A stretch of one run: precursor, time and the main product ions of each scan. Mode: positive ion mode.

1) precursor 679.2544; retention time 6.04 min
major, >15% | 365.133	337.104	338.102
minor, <15% | 366.141	367.148	294.179	305.046	448.452	253.022	517.274	270.168	385.247	320.883	357.245	534.199	86.051	99.053	237.050	253.104	338.037	191.963	269.163	399.081	543.369	563.211	352.187	319.190	340.179

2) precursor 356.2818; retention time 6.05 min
major, >15% | 163.075	105.033	227.125
minor, <15% | 313.300	313.085

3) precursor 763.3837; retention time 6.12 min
major, >15% | 421.231	365.132	422.235
minor, <15% | 423.238	435.088	146.979	221.050	436.093	419.073	366.138	437.091

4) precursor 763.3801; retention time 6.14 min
major, >15% | 421.233	422.233	365.137
minor, <15% | 366.140	423.092	745.536	435.084	436.093	562.348	399.094	161.115	299.743	316.695	212.976	305.154	589.321	141.093	155.095	212.135	321.146	427.109	437.080	746.530

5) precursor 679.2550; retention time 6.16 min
major, >15% | 365.134	337.103	366.138
minor, <15% | 676.960	133.085	667.958	338.105	670.428	675.525	677.368	367.141	475.308	159.115	108.089	203.106	124.132	335.218	336.945	157.097	166.091	201.082	265.133	389.241	625.348	171.120	309.192	336.187	364.811

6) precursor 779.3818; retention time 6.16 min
major, >15% | 365.133	366.136
minor, <15% | 97.062	689.833	437.222	208.114	255.238	593.871	368.149	408.252	435.276	737.884	399.227	532.803	634.325	178.111	237.073	272.060	367.133	369.227	399.276	406.150	471.346	114.968	213.144	267.987	285.171	303.222

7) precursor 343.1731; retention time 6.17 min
major, >15% | 163.074	105.032
minor, <15% | 164.077	106.035

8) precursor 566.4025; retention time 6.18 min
major, >15% | 566.400	557.887
minor, <15% | 365.137	560.364	289.159	558.387	559.384	563.347	564.263	131.073	558.899	560.856	243.127	437.230	151.142	171.110	174.142	333.185	471.251	267.154	553.243	205.986	546.371	133.084	182.070	221.140	304.147	309.196

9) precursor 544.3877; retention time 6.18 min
major, >15% | 544.385	535.872	536.376	542.423	124.078
minor, <15% | 541.312	536.874	538.824	227.196	289.161	542.317	102.067	276.158	511.794	537.395	527.319	539.360	165.119	221.134	250.117	316.238	405.177	538.867	538.336	265.162	306.736	472.291	199.203

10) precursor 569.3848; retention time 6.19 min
major, >15% | 566.395	569.380	566.900	567.399	133.085	193.121	558.866	219.135	560.864	567.309	289.160	557.890	251.118	549.394	552.312
minor, <15% | 252.153	309.210	483.793	558.390	559.390	127.113	304.179	365.143	407.197	505.324	560.363	135.078	175.091

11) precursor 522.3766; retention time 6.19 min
major, >15% | 522.374	513.857	514.360
minor, <15% | 133.085	514.863	516.842	516.336	177.110	251.169	124.079	448.330	505.346	239.157	155.090	415.763	243.152	310.221	102.065	273.187	293.210	308.236	391.189	111.073	331.226	353.737	489.350	151.110	320.193

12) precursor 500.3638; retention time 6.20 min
major, >15% | 500.360	491.847	492.346	492.847	494.322	494.825	177.112	133.086
minor, <15% | 124.079	495.341	414.762	417.238	339.716	295.681	227.205	287.203	417.733	486.500	493.345	274.170	276.169	285.155	455.485	482.400	169.048	208.138	243.152	243.226

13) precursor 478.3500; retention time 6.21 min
major, >15% | 478.348	469.833	470.333	472.310	472.811
minor, <15% | 133.085	471.345	470.841	393.251	395.221	289.162	461.321	384.232	393.158	392.745	476.271	331.218	412.175	377.221	333.184	375.196	188.102	287.259	470.190	295.692	318.193	331.168	448.822

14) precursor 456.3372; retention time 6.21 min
major, >15% | 447.820	448.321	450.298	456.332
minor, <15% | 450.800	448.819	373.715	141.113	439.803	177.109	370.735	373.212	362.221	243.230	374.217	295.685	155.176	133.086	243.115	199.122	274.178	244.230	371.235	448.447	451.302	188.102	219.112	439.303

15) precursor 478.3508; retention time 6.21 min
major, >15% | 469.833	478.345	470.339	472.812	133.084	392.748	472.310
minor, <15% | 473.317	411.179	470.840	289.165	287.264	284.719	397.159	441.281	254.143	461.814	461.323	399.278	199.207	146.093	393.166	305.181	350.744	397.939	194.101	199.128	285.219

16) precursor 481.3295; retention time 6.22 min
major, >15% | 478.348	472.310	470.335	478.845	481.326	469.833	470.836	133.087	177.111	472.814	471.331	395.230	384.246	232.127	392.750	384.738	288.265	178.116	197.110	221.134	395.721	166.086	396.227
minor, <15% | 227.190	276.205	295.690	309.186	423.178

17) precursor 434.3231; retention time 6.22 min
major, >15% | 425.806	428.287	426.310	434.324	426.811	428.787	348.724	340.206	411.169	417.297
minor, <15% | 177.113	133.084	199.124	417.796	351.197	427.310	199.204	429.296	331.221	427.800	155.075	393.157	280.061	221.129	243.165	351.704	265.156	415.266

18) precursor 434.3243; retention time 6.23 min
major, >15% | 425.808	428.286	426.307	426.811	428.786	434.322
minor, <15% | 351.197	133.086	329.257	340.210	348.724	417.296	243.150	232.128	298.157	177.112	427.306	227.199	340.704	411.164	243.229	134.102	329.690	296.208	104.009	109.104	188.103	306.726

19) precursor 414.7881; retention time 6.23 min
major, >15% | 406.270	406.775	403.794	404.294	329.185	414.783	340.208	329.690	133.083	254.140	232.124	404.799	210.114
minor, <15% | 188.104	413.278	177.114	221.137	243.150	405.296	255.142	412.818	219.027	276.155	318.193	396.825	328.755	379.307	403.722

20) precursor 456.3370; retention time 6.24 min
major, >15% | 447.819	450.298	448.324	456.336	227.199	370.739	373.213
minor, <15% | 362.217	287.259	450.793	287.194	453.290	210.110	232.125	177.112	425.250	448.823	453.773	454.385	92.061	243.152	426.826	428.701	454.781	175.151	176.029	306.732	307.248

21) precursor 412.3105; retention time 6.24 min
major, >15% | 406.274	406.772	403.797	404.295	395.286	329.187	412.306	227.205	243.226
minor, <15% | 328.737	177.111	326.709	318.194	394.255	327.653	298.673	199.121	210.121	276.152	380.388	404.795	295.131	331.740	221.135	232.131	395.773	309.714	318.689

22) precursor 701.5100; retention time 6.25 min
major, >15% | 227.200	177.112	685.464	133.083	221.137	199.205	243.232	287.259	699.423	117.089	228.201	288.260	397.244	635.425	547.330	686.472
minor, <15% | 265.168	309.190	353.218	225.193	345.927	163.079	256.166	400.190	569.323	168.104	194.118	219.125

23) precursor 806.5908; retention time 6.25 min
major, >15% | 806.581
minor, <15% | 789.551	504.309	191.116	177.113	189.043	247.083	392.776	108.089	221.133	479.291	530.076	155.182	790.554	724.489	147.996	216.949	296.177	365.140	375.310	117.084	165.137	243.239	302.171	428.120	725.259	751.470	786.672

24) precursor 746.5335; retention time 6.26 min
major, >15% | 227.200	746.527	228.202
minor, <15% | 729.500	177.112	221.140	133.084	730.491	731.517

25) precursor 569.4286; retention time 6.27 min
major, >15% | 227.200	569.423	243.229	228.200	133.085
minor, <15% | 553.394	199.202	221.137	177.110	287.262	271.228	327.198	293.209	415.254	535.326	525.387	205.142	393.292	397.237	435.288	456.317	328.197	353.209	567.289	149.021	555.401

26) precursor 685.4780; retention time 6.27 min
major, >15% | 227.199	228.201	685.475
minor, <15% | 359.280	177.109	309.189	265.169

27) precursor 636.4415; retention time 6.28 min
major, >15% | 636.436	227.197	359.280
minor, <15% | 633.414	453.959	633.495	487.276	128.070	254.159	164.086	175.091	356.032	617.360	95.083	133.087	163.082	212.129	218.127	309.186	499.656	294.090	323.188	344.133	515.236	221.139	340.198	461.372	105.031

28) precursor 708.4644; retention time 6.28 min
major, >15% | 708.457
minor, <15% | 507.277	365.135	228.201	705.504	229.203	113.077	704.511	687.476	705.404	366.134	688.488	260.159	508.281	209.123	253.079	261.128	644.834	121.063	139.074	147.116	373.214	504.297	509.268	530.676	153.086	156.090	170.107

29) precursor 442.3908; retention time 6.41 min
major, >15% | 442.388	309.278	363.306
minor, <15% | 195.122	424.340	310.284	113.060	405.305	256.156	178.122	115.998	131.071	197.127	263.243	97.094	157.130	196.123	241.125	304.193	155.105	202.995	91.055	177.083	228.853	239.157	255.002	379.299	427.294

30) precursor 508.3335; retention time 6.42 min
major, >15% | 508.328	309.276	310.277
minor, <15% | 428.373	311.283	385.304	244.080	227.199	323.267	137.132	487.329	496.824	177.114	191.184	467.802	189.128	245.126	270.797	355.204	135.119	208.109	221.159	283.191	493.363	105.072	117.091	149.093	205.122

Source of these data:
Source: Homo sapiens
Mass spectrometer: maXis
Material: skin swab
Project: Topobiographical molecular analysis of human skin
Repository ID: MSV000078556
